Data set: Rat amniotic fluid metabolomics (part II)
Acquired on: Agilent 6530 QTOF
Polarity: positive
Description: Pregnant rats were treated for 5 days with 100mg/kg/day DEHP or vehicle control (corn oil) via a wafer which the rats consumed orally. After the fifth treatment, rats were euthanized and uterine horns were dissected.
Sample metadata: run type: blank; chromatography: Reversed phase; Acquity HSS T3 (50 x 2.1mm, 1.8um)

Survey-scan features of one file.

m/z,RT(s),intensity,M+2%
141.005,28,4.3e3,-
143.998,28,1.2e4,-
188.917,28,5.7e3,-
229.943,28,4.0e3,-
105.474,29,5.8e3,-
118.499,29,4.1e3,-
213.967,29,3.8e3,-
318.876,29,3.7e3,-
129.980,29,2.8e4,-
344.876,29,2.8e4,6
117.998,29,1.7e4,-
128.017,29,1.7e4,-
130.967,29,1.2e4,-
97.485,29,1.1e4,-
88.953,29,9.6e3,-
474.835,29,9.6e3,-
68.983,29,9.3e3,-
218.912,29,7.5e3,-
171.993,29,4.7e3,-
81.521,29,4.6e3,-
302.900,29,4.1e3,-
286.923,29,3.6e3,-
458.856,30,2.5e4,23
442.879,30,1.9e4,39
66.019,30,1.1e4,-
184.961,30,1.0e4,-
266.017,30,1.0e4,-
114.988,30,1.0e4,-
572.836,30,9.7e3,-
183.964,30,9.3e3,-
267.014,30,8.9e3,-
142.035,30,7.1e3,-
416.881,30,6.4e3,-
556.858,30,5.6e3,-
369.924,30,5.6e3,30
588.815,30,5.5e3,-
156.014,30,4.5e3,-
574.834,30,4.1e3,-
160.994,30,3.9e3,-
312.921,30,2.0e4,34
398.906,30,1.3e4,-
414.884,30,9.4e3,-
400.903,30,8.5e3,-
284.927,30,7.6e3,-
399.907,30,7.0e3,-
353.947,30,6.1e3,-
426.904,30,5.6e3,-
382.927,30,5.4e3,-
528.862,30,4.8e3,-
558.854,30,4.7e3,-
384.925,30,4.4e3,-
557.859,30,3.6e3,-
133.097,31,2.1e4,-
116.071,31,1.0e4,-
130.085,31,7.8e3,-
115.086,31,5.4e3,-
203.223,31,2.2e4,-
266.928,31,1.8e4,-
64.016,31,1.7e4,-
146.165,31,1.6e4,-
418.879,31,8.0e3,-
250.951,31,7.5e3,-
532.860,31,4.6e3,-
380.907,31,3.8e3,-
600.851,31,3.7e3,-
424.898,32,2.6e4,-
220.935,32,2.3e4,-
356.911,32,1.8e4,-
204.957,32,1.7e4,-
340.933,32,1.5e4,-
402.903,32,1.2e4,-
554.853,32,6.0e3,-
155.079,32,5.8e3,-
446.888,32,1.9e4,-
378.901,32,1.8e4,-
174.938,32,1.7e4,-
258.900,32,1.6e4,-
106.951,32,1.4e4,-
294.939,32,1.3e4,-
122.924,32,1.2e4,-
696.848,32,1.1e4,-
310.914,32,1.0e4,-
514.877,32,1.0e4,-
462.863,32,5.6e3,-
644.837,32,5.1e3,-
169.095,32,5.0e3,-
394.876,32,4.6e3,-
177.061,33,1.2e4,-
352.899,33,1.0e4,-
164.925,33,6.4e3,-
327.052,33,4.4e3,-
191.076,33,2.3e4,-
218.920,33,1.7e4,-
234.894,33,1.2e4,-
381.024,33,9.1e3,-
396.995,33,5.1e3,-
460.965,33,4.5e3,-
266.849,35,4.6e3,-
104.087,37,2.5e4,-
148.040,37,2.3e4,-
